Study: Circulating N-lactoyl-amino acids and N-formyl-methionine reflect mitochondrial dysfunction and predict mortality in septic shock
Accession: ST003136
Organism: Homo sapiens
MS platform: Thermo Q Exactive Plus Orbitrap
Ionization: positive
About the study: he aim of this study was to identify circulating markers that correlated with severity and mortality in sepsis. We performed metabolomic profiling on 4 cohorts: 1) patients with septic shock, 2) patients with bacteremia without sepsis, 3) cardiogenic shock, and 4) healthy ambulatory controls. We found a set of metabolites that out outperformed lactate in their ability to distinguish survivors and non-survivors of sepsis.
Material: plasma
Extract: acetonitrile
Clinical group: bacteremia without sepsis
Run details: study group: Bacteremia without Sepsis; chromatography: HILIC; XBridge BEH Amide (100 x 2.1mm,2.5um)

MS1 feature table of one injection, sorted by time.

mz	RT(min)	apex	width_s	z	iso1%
264.243	2.49	6.1e4	14	-	-
96.044	2.51	2.6e5	13	-	-
167.056	2.51	1.1e5	13	-	-
110.060	2.51	6.3e4	14	-	-
226.128	2.51	6.3e4	12	-	-
495.222	2.51	5.8e4	36	-	-
476.348	2.53	1.3e6	7	1	29
150.058	2.53	4.3e5	4	-	-
596.260	2.53	1.9e5	35	-	-
963.597	2.53	1.4e5	10	1	61
314.225	2.53	6.3e4	11	-	-
208.097	2.53	6.0e4	42	-	-
494.362	2.53	5.2e4	26	-	-
86.060	2.55	1.3e6	5	-	-
228.069	2.55	4.3e5	24	-	-
80.049	2.55	3.9e5	47	-	-
167.079	2.55	1.2e5	12	-	-
337.220	2.55	7.7e4	23	-	-
172.040	2.57	7.8e5	4	-	-
231.084	2.57	3.8e5	13	1	10
414.054	2.57	8.9e4	24	-	-
85.028	2.57	7.8e4	22	-	-
302.233	2.59	5.3e5	24	1	20
137.060	2.59	1.5e5	13	-	-
326.196	2.59	1.1e5	22	-	-
122.069	2.59	7.9e4	10	-	-
102.066	2.61	6.3e5	13	1	4
234.043	2.61	5.1e5	16	1	9
336.217	2.61	3.5e5	22	-	-
312.217	2.65	1.0e6	24	1	18
171.088	2.65	2.2e5	12	-	-
90.037	2.65	1.4e5	13	-	-
132.048	2.65	1.3e5	12	-	-
113.071	2.65	1.0e5	13	-	-
188.014	2.65	9.6e4	10	-	-
208.111	2.65	9.5e4	11	-	-
108.048	2.65	8.4e4	12	-	-
232.064	2.65	8.2e4	14	-	-
201.123	2.65	7.2e4	14	-	-
256.025	2.65	6.4e4	11	-	-
199.083	2.67	9.6e5	12	1	8
358.259	2.67	3.9e5	24	-	-
470.287	2.67	3.5e5	18	1	34
221.064	2.67	2.4e5	11	-	-
919.602	2.67	9.5e4	18	1	66
486.261	2.67	9.4e4	18	-	-
152.054	2.67	8.7e4	12	-	-
330.228	2.67	7.8e4	23	-	-
195.116	2.67	6.1e4	12	-	-
516.299	2.67	6.0e4	31	-	-
237.038	2.67	6.0e4	12	-	-
291.249	2.67	5.1e4	5	-	-
356.243	2.69	1.7e5	34	1	24
211.119	2.69	1.4e5	13	-	-
180.088	2.69	8.4e4	12	-	-
402.300	2.69	7.9e4	12	1	31
187.083	2.69	6.5e4	12	-	-
517.221	2.69	5.8e4	11	-	-
146.081	2.71	1.1e6	4	-	-
167.093	2.71	3.5e5	12	1	9
115.050	2.71	4.9e4	34	-	-
209.065	2.73	1.0e5	12	-	-
291.253	2.73	1.0e5	15	-	-
136.076	2.73	9.8e4	12	-	-
263.103	2.73	7.5e4	25	-	-
300.217	2.75	4.9e5	22	1	16
142.061	2.75	3.3e5	12	-	-
154.086	2.75	2.4e5	16	1	12
293.242	2.75	2.3e5	22	-	-
412.284	2.75	1.5e5	45	1	39
168.063	2.75	1.5e5	10	-	-
245.095	2.75	1.4e5	12	-	-
98.060	2.75	1.1e5	13	-	-
199.108	2.75	1.0e5	17	-	-
458.205	2.75	9.1e4	39	1	22
359.262	2.75	8.4e4	22	-	-
267.077	2.75	7.7e4	12	-	-
290.230	2.75	6.2e4	19	-	-
236.122	2.75	6.0e4	13	-	-
158.081	2.77	7.7e4	21	-	-
534.329	2.77	7.0e4	35	-	-
84.081	2.77	6.3e4	12	-	-
301.155	2.77	5.9e4	30	-	-
204.134	2.79	4.4e5	11	1	11
235.119	2.81	5.5e5	13	-	-
510.354	2.81	2.0e5	18	1	36
212.103	2.81	9.2e4	12	-	-
246.043	2.81	7.9e4	15	-	-
215.103	2.83	9.9e4	15	-	-
171.076	2.83	9.5e4	11	-	-
584.342	2.83	7.7e4	29	-	-
183.074	2.83	5.1e4	8	-	-
248.168	2.83	5.1e4	21	-	-
140.082	2.85	2.9e5	12	-	-
85.028	2.85	1.5e5	21	-	-
167.074	2.85	1.4e5	10	-	-
134.081	2.85	7.2e4	11	-	-
313.152	2.85	6.5e4	17	-	-
135.997	2.85	6.2e4	18	-	-
271.165	2.87	4.7e5	29	-	-
314.171	2.87	2.8e5	13	-	-
132.987	2.87	1.9e5	19	-	-
198.062	2.87	8.7e4	12	-	-
217.058	2.87	6.9e4	25	-	-
309.121	2.87	6.8e4	25	-	-
360.274	2.89	1.2e5	27	-	-
490.276	2.89	8.1e4	21	-	-
247.108	2.89	5.7e4	24	-	-
105.034	2.91	1.2e6	22	-	-
202.086	2.91	7.2e4	22	-	-
899.635	2.93	1.1e6	17	1	55
195.076	2.93	8.8e5	23	1	10
533.325	2.93	2.0e5	35	-	-
937.591	2.93	1.8e5	18	1	61
100.039	2.93	1.1e5	11	-	-
194.085	2.93	1.0e5	12	-	-
119.086	2.93	9.8e4	31	-	-
339.268	2.93	9.5e4	23	-	-
207.105	2.93	8.3e4	23	-	-
174.055	2.93	8.3e4	17	-	-
181.107	2.93	7.9e4	8	-	-
179.074	2.93	7.1e4	17	-	-
294.150	2.93	5.4e4	25	-	-
288.087	2.93	5.4e4	22	-	-
467.348	2.95	1.1e6	21	1	27
495.379	2.95	4.9e5	19	1	29
203.089	2.95	4.4e5	11	1	10
137.071	2.95	4.0e5	29	1	11
310.085	2.95	1.7e5	29	-	-
629.379	2.95	1.3e5	19	1	48
281.113	2.95	1.1e5	20	-	-
139.087	2.95	8.9e4	30	-	-
639.363	2.95	5.2e4	13	-	-
118.086	2.97	8.1e5	17	-	-
166.072	2.97	2.5e5	11	-	-
651.361	2.97	1.9e5	16	1	41
125.071	2.97	1.9e5	29	-	-
484.290	2.97	1.9e5	13	1	21
143.082	2.97	1.3e5	17	-	-
479.229	2.97	1.3e5	21	-	-
245.186	2.97	8.7e4	19	-	-
571.395	2.97	7.2e4	25	1	47
245.092	2.97	6.7e4	21	-	-
272.168	2.97	6.7e4	29	-	-
735.417	2.97	6.4e4	10	-	-
102.400	2.97	6.2e4	16	-	-
281.105	2.97	5.3e4	14	-	-
281.147	2.97	5.2e4	13	-	-
141.139	2.97	5.2e4	10	-	-
135.092	2.97	4.9e4	8	-	-
154.061	2.99	1.1e6	12	1	6
508.374	2.99	9.6e5	17	1	30
286.103	2.99	9.5e5	12	1	13
308.085	2.99	4.9e5	12	-	-
583.255	2.99	4.2e5	22	1	32
112.051	2.99	3.7e5	12	-	-
324.059	2.99	2.4e5	13	-	-
91.054	2.99	1.8e5	106	-	-
185.092	2.99	1.6e5	11	-	-
260.059	2.99	1.5e5	25	-	-
100.112	2.99	1.3e5	92	-	-
757.399	2.99	1.3e5	12	1	47
120.044	2.99	1.2e5	17	-	-
732.417	2.99	1.1e5	10	1	42
309.189	2.99	8.0e4	18	-	-
173.078	2.99	7.5e4	10	-	-
259.165	2.99	7.1e4	15	-	-
187.108	2.99	6.9e4	12	-	-
243.134	2.99	6.3e4	22	-	-
322.063	2.99	6.2e4	10	-	-
545.289	2.99	5.8e4	14	-	-
315.134	2.99	5.7e4	21	-	-
202.180	3.01	4.7e5	8	1	13
341.157	3.01	4.2e5	12	1	16
136.062	3.01	4.0e5	11	-	-
430.295	3.01	3.2e5	15	1	28
754.399	3.01	3.0e5	10	1	40
329.218	3.01	6.4e4	25	-	-
246.108	3.03	1.0e6	10	1	9
528.262	3.03	1.8e5	12	1	35
943.599	3.03	1.2e5	25	1	63
506.159	3.03	1.1e5	26	-	-
145.076	3.03	9.3e4	18	-	-
200.997	3.03	5.8e4	19	-	-
152.058	3.03	5.1e4	11	-	-
305.085	3.05	1.1e6	12	1	12
308.185	3.05	4.3e5	17	-	-
321.059	3.05	4.3e5	11	-	-
280.191	3.05	4.2e5	11	1	19
332.140	3.05	3.7e5	12	1	20
359.124	3.05	1.6e5	27	-	-
261.145	3.05	1.2e5	12	-	-
170.048	3.05	1.1e5	11	-	-
174.076	3.05	1.0e5	11	-	-
283.127	3.05	9.4e4	12	-	-
452.277	3.05	9.2e4	11	-	-
214.069	3.05	8.1e4	8	-	-
309.089	3.05	6.3e4	11	-	-
202.047	3.05	5.2e4	18	-	-
276.054	3.05	5.0e4	12	-	-
319.136	3.07	5.0e5	12	1	16
293.147	3.07	3.8e5	25	-	-
526.264	3.07	3.2e5	42	-	-
328.212	3.07	2.3e5	17	-	-
199.001	3.07	1.4e5	24	-	-
261.094	3.07	1.1e5	10	-	-
314.181	3.07	9.6e4	12	-	-
386.124	3.07	8.6e4	24	-	-
303.095	3.07	8.2e4	17	-	-
110.035	3.07	7.3e4	11	-	-
276.196	3.07	6.4e4	11	-	-
216.123	3.07	5.4e4	10	-	-
430.162	3.07	5.1e4	28	-	-
413.243	3.07	4.9e4	10	-	-
289.071	3.07	4.9e4	19	-	-
305.197	3.09	6.0e5	7	1	18
122.081	3.09	4.7e5	27	-	-
104.992	3.09	2.1e5	12	-	-
269.126	3.09	1.8e5	7	-	-
335.067	3.09	1.7e5	22	-	-
174.103	3.09	1.6e5	7	-	-
286.188	3.09	1.3e5	7	-	-
286.217	3.09	1.0e5	7	-	-
335.110	3.09	5.8e4	10	-	-
155.070	3.09	5.6e4	21	-	-
265.116	3.09	5.0e4	30	-	-
175.002	3.12	5.7e5	5	-	-
608.341	3.12	4.8e5	6	1	28
232.170	3.12	3.1e5	8	1	17
224.029	3.12	2.1e5	10	-	-
531.220	3.12	1.1e5	35	-	-
200.054	3.12	6.4e4	5	-	-
164.071	3.12	4.9e4	16	-	-
586.359	3.14	4.1e5	8	1	33
190.050	3.14	3.1e5	26	1	12
226.069	3.14	2.5e5	5	-	-
182.104	3.14	8.0e4	5	-	-
118.065	3.16	3.2e5	29	-	-
138.043	3.16	2.3e5	5	-	-
313.085	3.16	2.0e5	22	-	-
81.045	3.16	1.4e5	99	-	-
132.065	3.16	1.0e5	5	-	-
512.268	3.16	9.0e4	7	-	-
273.084	3.16	8.9e4	5	-	-
170.060	3.16	8.0e4	24	-	-
144.066	3.16	6.9e4	7	-	-
285.124	3.16	5.9e4	24	-	-
257.113	3.18	1.2e6	11	1	16
396.162	3.18	5.7e5	6	-	-
100.076	3.18	4.6e5	4	-	-
494.285	3.18	4.0e5	19	1	35
186.076	3.18	3.9e5	7	-	-
376.096	3.18	3.6e5	12	-	-
308.070	3.18	1.7e5	7	-	-
168.066	3.18	1.3e5	5	-	-
552.243	3.18	1.2e5	5	-	-
248.141	3.18	1.1e5	10	-	-
96.922	3.18	8.6e4	8	-	-
370.208	3.18	8.5e4	8	-	-
360.203	3.19	6.0e5	6	-	-
274.201	3.19	3.5e5	14	-	-
245.077	3.19	3.1e5	7	-	-
765.333	3.19	2.9e5	8	1	27
426.144	3.19	2.1e5	7	-	-
193.163	3.19	2.0e5	5	-	-
233.128	3.19	1.6e5	8	-	-
146.060	3.19	1.5e5	12	-	-
481.218	3.19	1.5e5	14	-	-
609.364	3.19	1.3e5	34	-	-
767.349	3.19	1.2e5	12	1	45
400.197	3.19	1.1e5	12	-	-
450.201	3.19	8.0e4	12	-	-
463.232	3.19	6.6e4	39	-	-
114.060	3.21	1.2e6	8	-	-
114.106	3.21	1.1e6	6	-	-
114.054	3.21	8.5e5	14	-	-
332.243	3.21	8.3e5	13	1	26
114.075	3.21	7.2e5	14	-	-
152.022	3.21	2.8e5	8	-	-
155.093	3.21	1.8e5	12	-	-
82.945	3.21	1.4e5	15	-	-
374.203	3.21	1.0e5	5	-	-
184.064	3.21	9.7e4	6	-	-
358.150	3.21	6.3e4	5	-	-
172.119	3.23	1.2e6	10	-	-
249.107	3.23	5.6e5	7	-	-
355.079	3.23	3.0e5	12	-	-
377.061	3.23	1.3e5	10	-	-
71.048	3.23	9.4e4	12	-	-
100.076	3.25	1.3e6	10	1	10
258.108	3.25	1.8e5	12	-	-
256.300	3.25	1.5e5	76	-	-
333.097	3.25	1.5e5	10	-	-
113.405	3.27	5.9e5	8	-	-
114.733	3.27	5.8e5	8	-	-
371.166	3.27	5.0e5	8	-	-
86.071	3.27	4.0e5	7	-	-
99.043	3.27	2.8e5	13	-	-
248.059	3.27	2.3e5	14	-	-
302.196	3.27	2.2e5	12	-	-
213.134	3.27	1.1e5	7	-	-
225.270	3.27	9.3e4	5	-	-
339.141	3.29	4.7e5	10	-	-
112.050	3.29	4.0e5	12	-	-
124.087	3.29	3.8e5	97	-	-
279.131	3.29	3.6e5	7	-	-
226.082	3.29	2.9e5	10	-	-
479.202	3.29	1.6e5	13	-	-
114.058	3.31	9.1e5	10	-	-
114.076	3.31	8.0e5	8	-	-
80.948	3.31	3.1e5	19	-	-
200.074	3.33	1.1e6	11	-	-
300.155	3.33	5.0e5	9	-	-
114.085	3.33	4.7e5	8	-	-
114.149	3.33	3.7e5	6	-	-
425.189	3.33	1.9e5	5	-	-
284.185	3.35	5.9e5	12	-	-
137.083	3.35	5.3e5	11	-	-
167.069	3.35	9.5e4	8	-	-
79.228	3.35	8.6e4	6	-	-
102.066	3.35	7.4e4	7	-	-
190.050	3.35	6.6e4	6	-	-
96.044	3.37	2.6e5	7	-	-
122.096	3.37	1.5e5	8	-	-
255.145	3.37	1.1e5	8	-	-
167.045	3.37	9.2e4	7	-	-
287.139	3.39	2.4e5	11	-	-
127.039	3.39	2.4e5	7	-	-
716.026	3.39	5.1e4	12	-	-
142.086	3.41	9.2e5	10	1	6
180.088	3.41	4.6e5	8	-	-
272.186	3.41	2.1e5	12	-	-
211.071	3.41	1.9e5	8	-	-
207.059	3.41	1.5e5	18	-	-
186.185	3.41	9.7e4	5	-	-
269.074	3.41	8.2e4	7	-	-
130.159	3.41	8.2e4	40	-	-
181.086	3.41	8.2e4	7	-	-
243.127	3.41	6.8e4	6	-	-
251.048	3.41	6.7e4	7	-	-
196.097	3.41	6.2e4	9	-	-
408.179	3.41	5.7e4	16	-	-
528.317	3.41	4.8e4	5	-	-
229.082	3.43	3.4e5	8	1	10
133.050	3.43	2.3e5	8	-	-
157.061	3.43	1.8e5	8	-	-
111.055	3.43	1.8e5	31	-	-
156.077	3.43	1.7e5	10	-	-
114.128	3.43	1.4e5	8	-	-
261.145	3.43	1.4e5	12	-	-
79.228	3.43	1.3e5	5	-	-
97.028	3.43	1.3e5	8	-	-
248.128	3.43	1.2e5	8	-	-
223.096	3.43	1.1e5	8	-	-
160.097	3.43	1.0e5	9	-	-
367.222	3.43	8.4e4	8	-	-
285.123	3.43	7.3e4	8	-	-
174.113	3.43	6.7e4	12	-	-
496.309	3.43	6.5e4	13	-	-
89.035	3.43	6.3e4	15	-	-
240.071	3.43	6.1e4	16	-	-
175.054	3.43	4.8e4	6	-	-
100.112	3.45	1.1e6	5	-	-
181.061	3.45	6.7e5	10	1	10
160.133	3.45	2.4e5	13	-	-
201.087	3.45	7.1e4	10	-	-
254.118	3.45	5.1e4	7	-	-
116.107	3.47	1.0e6	6	1	6
125.164	3.47	4.1e5	6	-	-
139.050	3.47	3.5e5	10	-	-
257.149	3.47	2.5e5	10	1	11
159.051	3.47	2.2e5	10	-	-
179.147	3.47	1.4e5	4	-	-
79.450	3.47	1.0e5	7	-	-
122.024	3.47	1.0e5	9	-	-
251.102	3.47	5.8e4	9	-	-
164.092	3.47	5.7e4	13	-	-
91.054	3.49	5.9e5	4	-	-
224.128	3.49	1.7e5	13	-	-
120.011	3.49	1.3e5	29	-	-
259.093	3.49	1.3e5	9	-	-
111.092	3.49	9.3e4	11	-	-
233.128	3.49	5.3e4	10	-	-
143.082	3.51	1.8e5	10	-	-
127.073	3.51	1.3e5	9	-	-
202.082	3.51	7.5e4	9	-	-
174.149	3.51	6.6e4	10	-	-
357.278	3.51	5.4e4	16	-	-
127.087	3.51	4.9e4	13	-	-
199.083	3.53	6.3e5	12	1	8
171.088	3.53	1.7e5	11	-	-
206.102	3.53	1.1e5	12	-	-
578.369	3.53	1.1e5	19	-	-
377.145	3.53	8.7e4	8	-	-
299.139	3.53	7.1e4	17	-	-
149.071	3.53	6.6e4	15	-	-
377.100	3.53	6.3e4	11	-	-
126.066	3.55	6.5e5	7	-	-
150.113	3.55	6.4e5	7	-	-
416.316	3.55	3.3e5	8	1	30
